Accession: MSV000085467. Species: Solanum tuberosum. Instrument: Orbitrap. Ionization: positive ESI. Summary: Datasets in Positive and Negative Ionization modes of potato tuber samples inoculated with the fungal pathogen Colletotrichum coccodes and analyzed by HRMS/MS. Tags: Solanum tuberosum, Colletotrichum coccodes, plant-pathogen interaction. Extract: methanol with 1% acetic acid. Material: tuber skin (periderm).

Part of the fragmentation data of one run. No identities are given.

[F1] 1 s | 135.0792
83.0246, 3 | 84.0325, 13 | 93.0453, 100 | 94.0531, 82 | 135.0791, 64

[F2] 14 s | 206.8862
104.1076, 100 | 122.9249, 11

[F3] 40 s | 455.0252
117.0332, 3 | 135.0438, 12 | 145.0279, 12 | 163.0385, 100 | 164.0419, 6 | 234.9680, 13 | 252.9785, 31 | 276.9764, 6 | 302.9936, 5 | 326.9953, 3 | 330.9893, 6 | 363.0145, 4 | 409.0203, 23

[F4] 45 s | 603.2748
132.0804, 4 | 144.0805, 5 | 146.0596, 32 | 188.0700, 100 | 205.0965, 49

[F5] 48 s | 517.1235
177.0076, 10 | 193.0499, 14 | 219.0169, 13 | 235.0772, 6 | 237.0276, 23 | 241.0386, 7 | 339.0750, 28 | 357.0846, 32 | 403.9352, 6 | 471.1177, 100

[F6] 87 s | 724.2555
74.0966, 7 | 140.0678, 97 | 494.3662, 7 | 562.2013, 24 | 724.2535, 100

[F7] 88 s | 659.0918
145.0277, 15 | 146.9960, 9 | 177.0539, 28 | 225.0427, 8 | 251.0213, 16 | 269.0329, 67 | 287.0434, 100 | 323.0435, 11 | 341.0538, 18 | 349.0222, 11 | 427.0693, 8 | 445.0802, 13 | 463.0883, 28 | 465.0347, 9

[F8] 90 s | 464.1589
103.0547, 12 | 131.0493, 100 | 163.0753, 52

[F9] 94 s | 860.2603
91.0546, 4 | 119.0492, 8 | 124.0392, 7 | 147.0439, 15 | 175.0388, 39 | 207.0647, 100

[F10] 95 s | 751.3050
71.9252, 5 | 90.0337, 5 | 156.9901, 6 | 205.0468, 11 | 220.1179, 15 | 271.3029, 5 | 286.1771, 5 | 297.7451, 5 | 327.1304, 7 | 341.1466, 93 | 355.1636, 6 | 477.4298, 5 | 751.3049, 100

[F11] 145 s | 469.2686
58.9749, 3 | 106.9135, 4 | 107.1126, 4 | 110.0839, 28 | 111.0917, 10 | 124.0994, 13 | 153.1017, 5 | 247.8354, 5 | 302.7586, 4 | 469.2690, 100

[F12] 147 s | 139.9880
56.9657, 4 | 57.9357, 3 | 74.0972, 100 | 114.0892, 16 | 116.9722, 19
